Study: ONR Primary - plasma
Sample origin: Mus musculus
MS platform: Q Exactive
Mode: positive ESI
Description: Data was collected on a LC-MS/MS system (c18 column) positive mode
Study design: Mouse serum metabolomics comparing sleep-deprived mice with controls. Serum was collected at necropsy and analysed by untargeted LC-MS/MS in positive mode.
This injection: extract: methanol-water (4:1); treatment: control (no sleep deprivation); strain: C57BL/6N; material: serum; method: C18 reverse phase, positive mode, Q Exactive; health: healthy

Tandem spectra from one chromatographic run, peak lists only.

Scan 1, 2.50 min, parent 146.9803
strong (>30%): 123.9644
medium (5-30%): 146.9803 64.9276 124.0149 105.9538 128.9506 97.0076
weak (<5%): 122.0192 137.9802 120.0236 88.9525 121.9660 122.9695 123.0232

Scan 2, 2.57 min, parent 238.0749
strong (>30%): 215.0590 59.0496
medium (5-30%): 233.0695 238.0759 197.0471 206.1172
weak (<5%): 172.9414 155.0380 103.0753 56.9652 174.0440 178.1231 173.0122 229.0751 215.0104 84.9596

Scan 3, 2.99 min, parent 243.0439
strong (>30%): 197.0120 179.0011
medium (5-30%): 215.0223 220.0275 105.0337 220.9921 202.0163 56.9652 226.1445
weak (<5%): 198.0160 184.1329 160.9907 102.0912 211.0282

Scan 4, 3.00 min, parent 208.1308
strong (>30%): 84.9598
medium (5-30%): 143.9968 125.9862 208.1309 102.9703 167.0126
weak (<5%): 120.9808

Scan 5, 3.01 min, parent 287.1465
strong (>30%): 247.0852 219.0906 175.0642 287.1465
medium (5-30%): 193.0746 149.0487 131.0381 237.1004 242.1065 201.0797 215.1262 265.0959 260.1171
weak (<5%): 56.9652

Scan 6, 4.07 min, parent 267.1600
strong (>30%): 267.1566
medium (5-30%): 95.0855 152.1429 81.0700 99.0440 95.0492 69.0703 147.1156 249.1854 220.9061 109.1011 249.1480 91.0540 71.0494 137.0972 121.1014 237.9556
weak (<5%): 204.1742 143.0851 160.1882 70.0653 79.0545 131.0858 85.0648 67.0547

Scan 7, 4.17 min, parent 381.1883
strong (>30%): 381.1863
medium (5-30%): 362.2315 363.2340

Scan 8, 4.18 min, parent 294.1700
strong (>30%): 138.0220
medium (5-30%): 294.1710 262.1803 81.0702 84.9597
weak (<5%): 253.0642 120.0108 95.0854 67.0547 271.0744 56.0499 69.0703 135.1166

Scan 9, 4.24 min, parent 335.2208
strong (>30%): 335.2248 71.0859 117.0696 99.0805 139.1115 69.0701 91.0543
medium (5-30%): 93.0698 317.2100 81.0701 55.0183 157.1010 119.0858 105.0699 201.1272 203.1060 129.0698 143.0856 141.0697 131.0856 95.0856 67.0546 155.0853 175.1119 185.0959 183.1168 161.0957 299.2007

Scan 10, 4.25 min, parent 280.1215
strong (>30%): 257.1057
medium (5-30%): 280.1215 275.1167 239.0957 81.0701 204.0438
weak (<5%): 258.1087 247.1893 271.1215 95.0856 109.1013 93.0699 97.0652 79.0541 83.0857 105.0697 67.0547 135.1165 121.1010

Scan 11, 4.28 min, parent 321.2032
strong (>30%): 321.2011
medium (5-30%): 304.2274
weak (<5%): 257.1056 288.1953 304.1944 84.9596 297.7090 121.0567 273.2148 73.0392

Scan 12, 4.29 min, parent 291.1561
strong (>30%): 291.1577
medium (5-30%): 227.0953 245.1063 273.1854 227.0591 226.9209 107.0488 95.0491
weak (<5%): 117.0692 95.0857 71.0855 169.9809 50.0245

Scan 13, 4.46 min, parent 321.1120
strong (>30%): 257.0694 275.0800 201.0070 280.0855
medium (5-30%): 182.9966 219.0181 257.1078 304.2265 298.0949
weak (<5%): 239.0591 258.0739 275.1123 271.0850 224.0236 280.1185 245.8813 84.9598 137.0591 195.7773

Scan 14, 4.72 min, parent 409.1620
strong (>30%): 390.2637 101.0598 391.2664 409.1641
medium (5-30%): 358.2383 376.2486 326.2123 377.2516 359.2427 227.9769
weak (<5%): 138.9681 59.0497 69.9931

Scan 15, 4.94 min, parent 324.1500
strong (>30%): 283.1224 115.9570 265.1770 307.1891 81.0702 93.0698 145.1010 67.0546 84.9599 115.9052 138.0217 121.0214 56.9652 57.0703

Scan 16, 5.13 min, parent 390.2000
strong (>30%): 390.1967 105.0699
medium (5-30%): 106.0732 107.0767

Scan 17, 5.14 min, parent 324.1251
strong (>30%): 301.1086 283.0981 324.1255
medium (5-30%): 74.9310 281.0824 259.8406 83.0859 84.9599 305.2093 299.0951
weak (<5%): 246.0945 74.9117 85.9755

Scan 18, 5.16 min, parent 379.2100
strong (>30%): 379.2074
medium (5-30%): 339.1250 115.1362 266.0462 89.9105

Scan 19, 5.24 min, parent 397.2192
strong (>30%): 397.2167 379.3145 332.1217 333.1216
medium (5-30%): 259.0839 314.1125 356.1364 296.1007 282.1008 204.9799 271.0941 331.1173 195.0681 385.8382 166.9484 167.0377 193.9960 189.0048 57.9350
weak (<5%): 194.2381

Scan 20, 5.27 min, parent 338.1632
strong (>30%): 315.1478 333.1543
medium (5-30%): 297.1354 232.9268 338.1626 95.0851 255.9425 84.9596 297.1641 138.0218 109.1004 194.1816 90.9105

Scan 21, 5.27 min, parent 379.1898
strong (>30%): 315.1475 333.1583 262.2530 338.1641
medium (5-30%): 297.1374 263.2558 356.1756 82.0654 334.1613
weak (<5%): 81.0701 279.1284 332.9889 95.0856 241.1107 93.0702 363.6769 69.0697 133.0203

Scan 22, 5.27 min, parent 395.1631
strong (>30%): 331.1193 354.1368 313.1092
medium (5-30%): 283.0990 295.0996 257.0832 332.1237 225.1370 349.1305
weak (<5%): 336.1255 314.1148 259.9633 345.1348 82.0052 95.9837

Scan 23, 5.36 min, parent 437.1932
strong (>30%): 437.1936
medium (5-30%): 418.2949
weak (<5%): 419.2978 387.2725 303.1197 386.2680 392.7796 308.7866 193.1230 70.0887 140.1217

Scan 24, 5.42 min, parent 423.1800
strong (>30%): 81.0702 67.8885 158.8560 125.0141

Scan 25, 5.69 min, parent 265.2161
strong (>30%): 265.2143 95.0855 81.0699 109.1010 67.0545 93.0698 69.0701 83.0855 57.0703 121.1011
medium (5-30%): 135.1170 55.0547 107.0855 79.0544 123.1164 97.0647 133.1011 71.0495 111.0804 81.0335 82.0653 145.1017 105.0700 161.1327 57.0338 131.0854 205.1581 91.0539

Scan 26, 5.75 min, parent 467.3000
strong (>30%): 467.2980
medium (5-30%): 184.0741 104.1066 228.0578

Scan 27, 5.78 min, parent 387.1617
strong (>30%): 105.0699
medium (5-30%): 341.1298 172.9428 195.9589 154.9322 323.1214
weak (<5%): 190.9535 364.1450 136.9222 104.1072 366.8612 83.0859 56.9650 77.9929 65.9621

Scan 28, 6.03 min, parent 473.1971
strong (>30%): 473.1975 455.1886 319.1944
medium (5-30%): 210.9680 172.9521 154.9418 337.2031 228.9782 136.9310 360.2210
weak (<5%): 195.9676 399.1631 298.7802 81.0319 82.8942 60.9375 58.9564

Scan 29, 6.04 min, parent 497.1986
strong (>30%): 479.1870 343.1945
medium (5-30%): 210.9680 154.9416 172.9524 497.1981 228.9787 473.1974 184.0733 136.9310 480.1914 455.1884 474.2004 423.1610 195.9684 233.9851
weak (<5%): 384.2213 192.9572 177.9575 361.2055 104.1069 344.1964 190.9627

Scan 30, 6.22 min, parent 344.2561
strong (>30%): 344.2568
weak (<5%): 159.0648 81.0702 232.1292 84.9598 238.8726 284.2942 109.0652 85.0648 99.9537 108.1250

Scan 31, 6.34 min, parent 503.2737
strong (>30%): 467.2979
medium (5-30%): 503.2736 468.2995
weak (<5%): 89.0600

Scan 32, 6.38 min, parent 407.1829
strong (>30%): 407.1835 343.1568 325.1459 366.1738
medium (5-30%): 323.1306
weak (<5%): 384.1611 343.3123 357.1719 84.0809 129.0522 69.0705 241.1475 342.2996 84.8786 108.0923

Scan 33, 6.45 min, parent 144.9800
strong (>30%): 121.9661
medium (5-30%): 62.9294 144.9821 103.9555
weak (<5%): 122.0192 81.0145 135.9818

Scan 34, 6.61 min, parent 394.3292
strong (>30%): 394.3294
weak (<5%): 371.2103

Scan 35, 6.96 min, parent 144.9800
strong (>30%): 121.9662
medium (5-30%): 62.9295 144.9822 103.9556
weak (<5%): 135.9818

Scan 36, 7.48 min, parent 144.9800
strong (>30%): 121.9661
medium (5-30%): 62.9295 103.9556 144.9821
weak (<5%): 131.9617

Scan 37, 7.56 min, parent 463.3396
strong (>30%): 463.3453
medium (5-30%): 399.1520 121.1013 107.0855 90.9766 81.0700 95.0855 427.3588 93.0699 67.0547
weak (<5%): 339.9441 77.0806 98.0560 236.9959 448.1025 159.0899 279.1248 83.0857 123.1162 59.9685

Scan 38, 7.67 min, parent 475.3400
strong (>30%): 475.3378
medium (5-30%): 439.3553 95.0853 341.2710 69.0702 119.0855 67.0547 81.0701 93.0701 121.1016 379.7964 57.0703
weak (<5%): 285.9483 120.9390 55.9454

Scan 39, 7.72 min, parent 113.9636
strong (>30%): 91.0011 71.0294 81.9960
medium (5-30%): 91.9995 94.0450 72.9374 80.0345 62.0242 98.0089 82.9945
weak (<5%): 59.0608 78.0371 83.0606 100.0062 90.9478 99.0067 69.0450 113.9639 103.0107 90.0007

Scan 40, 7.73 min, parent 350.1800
strong (>30%): 309.1504 327.1617 350.1778 307.1349
medium (5-30%): 72.9374 305.1193 308.1409 348.1631 341.1771 55.9349 310.1543 90.9475 325.1461 328.1650 81.0700
weak (<5%): 67.0546 95.0854 70.9582 255.0673 113.9636 237.0564 251.0721 83.0856 109.1007 269.0838 128.9629 121.1014 131.9862

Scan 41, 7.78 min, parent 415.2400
strong (>30%): 374.1725 373.1779 313.2046
medium (5-30%): 375.1758 331.2153 354.2052 336.2209 295.1938
weak (<5%): 119.0854 372.1752 352.1935 355.2131 72.9374 369.2322 314.2083 95.0854 128.9634 81.0700

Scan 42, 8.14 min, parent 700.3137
strong (>30%): 659.2872
medium (5-30%): 660.2915 700.3134
weak (<5%): 391.1639

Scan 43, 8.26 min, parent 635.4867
strong (>30%): 635.4870
medium (5-30%): 59.0496
weak (<5%): 81.0698 83.0855 109.1009 339.2502 111.0437 67.0548

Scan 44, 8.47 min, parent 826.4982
strong (>30%): 329.2424 88.9975
medium (5-30%): 432.1909 826.4971 330.2454 162.9075 446.1712 62.9821 59.0496
weak (<5%): 473.2166 429.1684 476.2181

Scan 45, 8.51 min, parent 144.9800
strong (>30%): 121.9661
medium (5-30%): 103.9556 62.9295 144.9821
weak (<5%): 131.9617

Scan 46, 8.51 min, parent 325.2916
strong (>30%): 93.0366 75.0263 284.2943 116.0526
medium (5-30%): 325.2917 261.8948 233.8994 107.0520 243.8836 57.0703 284.9107
weak (<5%): 69.0701 95.0855 238.8783 109.1012 88.0756 83.0857 71.0858

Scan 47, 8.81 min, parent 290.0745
strong (>30%): 267.0585 290.0742
medium (5-30%): 265.0434 125.9973 163.0175 121.9659 166.9697 151.1230 150.9922
weak (<5%): 139.9222 251.2423 249.1555 204.2456 71.0855

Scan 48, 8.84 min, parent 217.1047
strong (>30%): 217.1047 153.9370 135.9263 176.9528
medium (5-30%): 151.9402 133.9303 174.9557 175.0976 152.9396
weak (<5%): 134.0710 176.0813 171.9475 135.0661 118.9671 175.9575 149.0819 80.9479 176.0938 94.8996 174.1023 190.0977 176.1181

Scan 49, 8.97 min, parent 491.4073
strong (>30%): 491.4123
medium (5-30%): 81.0701 69.0701 95.0855 109.1013 83.0855 473.3970 121.1004 67.0546 153.0048 420.0612 319.3119 164.9763 260.8462 469.6604
weak (<5%): 58.0188

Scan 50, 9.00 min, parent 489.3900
strong (>30%): 489.3918
medium (5-30%): 95.0857 81.0699 121.1008 109.1012 304.0966 97.1011 136.1222 151.8501
weak (<5%): 64.0645 57.9167

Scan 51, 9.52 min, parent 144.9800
strong (>30%): 121.9661
medium (5-30%): 62.9294 103.9556 144.9821
weak (<5%): 131.9617
